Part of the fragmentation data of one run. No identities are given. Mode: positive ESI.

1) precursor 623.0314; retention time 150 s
- 623.031 ... 100
- 540.003 ... 82
- 477.986 ... 37
- 558.015 ... 27
- 475.989 ... 17
- 393.962 ... 15
- 455.982 ... 13
- 413.972 ... 12
- 415.967 ... 12
- 541.005 ... 10
- 331.943 ... 9
- 351.951 ... 7
- 457.985 ... 5
- 274.920 ... 4
- 289.931 ... 4
- 290.914 ... 4

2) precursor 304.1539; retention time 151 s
- 159.069 ... 100
- 144.057 ... 56
- 132.055 ... 45
- 285.110 ... 42
- 241.083 ... 28
- 188.049 ... 25
- 213.085 ... 21
- 170.038 ... 21
- 130.041 ... 18
- 146.036 ... 15
- 286.115 ... 11
- 86.067 ... 11
- 142.042 ... 10
- 242.083 ... 10
- 120.055 ... 8
- 261.159 ... 8
- 238.104 ... 8
- 70.032 ... 8
- 84.050 ... 8
- 205.091 ... 7
- 127.007 ... 7
- 110.044 ... 7

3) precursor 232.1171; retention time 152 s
- 105.042 ... 100
- 144.057 ... 25
- 79.023 ... 11
- 103.027 ... 9
- 106.046 ... 9
- 105.020 ... 5
- 232.116 ... 4
- 111.018 ... 4
- 104.030 ... 4
- 77.006 ... 3
- 156.059 ... 3
- 145.059 ... 3
- 95.021 ... 3
- 140.045 ... 3
- 117.043 ... 3
- 84.050 ... 2
- 130.977 ... 2
- 164.052 ... 2
- 132.058 ... 2
- 146.045 ... 2

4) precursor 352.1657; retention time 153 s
- 306.158 ... 100
- 352.166 ... 25
- 120.055 ... 16
- 85.059 ... 13
- 195.107 ... 13
- 246.133 ... 12
- 307.161 ... 11
- 221.065 ... 10
- 203.051 ... 10
- 175.054 ... 9
- 238.097 ... 9
- 116.045 ... 8
- 84.051 ... 8
- 70.034 ... 7
- 185.079 ... 7
- 144.058 ... 7
- 151.050 ... 6
- 194.101 ... 6
- 304.105 ... 6
- 110.042 ... 6
- 111.016 ... 5
- 166.065 ... 5

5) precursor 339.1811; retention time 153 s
- 196.114 ... 100
- 111.016 ... 12
- 128.045 ... 12
- 197.117 ... 10
- 86.067 ... 9
- 120.054 ... 8
- 194.066 ... 6
- 185.076 ... 6
- 110.044 ... 5
- 238.101 ... 5
- 85.058 ... 5
- 70.034 ... 4
- 129.075 ... 4
- 166.065 ... 4
- 339.182 ... 4
- 116.045 ... 3
- 140.047 ... 3
- 136.040 ... 3
- 154.067 ... 3
- 175.100 ... 3
- 176.050 ... 3
- 84.053 ... 3

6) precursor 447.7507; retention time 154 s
- 445.154 ... 100
- 400.167 ... 79
- 446.170 ... 50
- 433.189 ... 28
- 144.057 ... 23
- 383.151 ... 22
- 140.046 ... 22
- 86.066 ... 21
- 285.130 ... 20
- 401.172 ... 20
- 179.074 ... 16
- 302.111 ... 15
- 129.077 ... 13
- 185.078 ... 13
- 301.109 ... 12
- 343.119 ... 12
- 326.679 ... 11
- 239.124 ... 11
- 120.055 ... 11
- 411.168 ... 11
- 130.025 ... 9
- 70.033 ... 9

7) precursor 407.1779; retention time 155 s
- 189.039 ... 100
- 277.108 ... 53
- 161.005 ... 50
- 230.122 ... 32
- 323.185 ... 22
- 389.165 ... 19
- 206.067 ... 19
- 164.085 ... 18
- 212.111 ... 12
- 190.042 ... 10
- 278.111 ... 9
- 248.081 ... 9
- 120.054 ... 7
- 324.189 ... 6
- 142.063 ... 6
- 86.067 ... 6
- 171.026 ... 5
- 196.114 ... 5
- 194.097 ... 5
- 184.076 ... 5
- 130.062 ... 5
- 210.094 ... 4

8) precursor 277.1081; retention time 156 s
- 120.055 ... 100
- 161.004 ... 24
- 189.038 ... 13
- 103.026 ... 9
- 86.066 ... 7
- 91.025 ... 4
- 131.047 ... 4
- 81.041 ... 4
- 238.103 ... 4
- 160.055 ... 4
- 110.044 ... 4
- 144.056 ... 3
- 115.030 ... 3
- 136.050 ... 3
- 118.040 ... 3
- 142.992 ... 3
- 123.022 ... 3
- 121.057 ... 3
- 206.067 ... 3
- 93.041 ... 3
- 234.111 ... 3
- 112.062 ... 3

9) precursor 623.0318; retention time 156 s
- 623.032 ... 100
- 540.003 ... 86
- 477.985 ... 34
- 558.014 ... 28
- 393.961 ... 15
- 475.987 ... 15
- 455.984 ... 13
- 413.970 ... 11
- 415.968 ... 10
- 331.944 ... 8
- 351.953 ... 8
- 541.008 ... 8
- 289.931 ... 7
- 457.983 ... 6
- 333.939 ... 5
- 353.950 ... 4
- 277.110 ... 4
- 291.927 ... 4

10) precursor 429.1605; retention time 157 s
- 429.160 ... 100
- 299.092 ... 17
- 411.149 ... 4
- 355.085 ... 4
- 300.094 ... 3
- 327.088 ... 3
- 282.064 ... 2
- 309.076 ... 1
- 301.093 ... 1
- 412.152 ... 1
- 381.136 ... 1
- 328.090 ... 1
- 356.088 ... 1
- 412.203 ... 1

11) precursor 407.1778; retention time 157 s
- 189.038 ... 100
- 277.108 ... 55
- 161.005 ... 49
- 206.066 ... 24
- 389.166 ... 21
- 171.027 ... 16
- 190.042 ... 11
- 248.080 ... 8
- 188.054 ... 8
- 278.111 ... 7
- 230.068 ... 7
- 390.170 ... 5
- 142.993 ... 5
- 142.062 ... 5
- 287.094 ... 4
- 191.036 ... 4
- 184.077 ... 4
- 162.008 ... 4
- 279.107 ... 3
- 259.097 ... 3
- 207.070 ... 3
- 86.031 ... 3

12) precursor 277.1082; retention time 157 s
- 120.055 ... 100
- 161.005 ... 54
- 189.039 ... 34
- 103.026 ... 12
- 142.993 ... 7
- 86.067 ... 4
- 277.106 ... 4
- 190.042 ... 4
- 206.066 ... 4
- 121.058 ... 4
- 231.100 ... 4
- 162.007 ... 4
- 171.027 ... 3
- 86.030 ... 3
- 93.041 ... 3
- 188.054 ... 3
- 144.058 ... 2

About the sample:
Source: Coprinus comatus
Acquired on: impact HD
Study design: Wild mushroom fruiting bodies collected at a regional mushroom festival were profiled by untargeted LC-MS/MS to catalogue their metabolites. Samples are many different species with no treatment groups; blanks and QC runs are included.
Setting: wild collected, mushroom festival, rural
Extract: methanol
Material: mushroom fruiting body tissue
Data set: Mount Pisgah Mushrooms 2019 Samples
Keywords: Mushrooms, Mount Pisgah
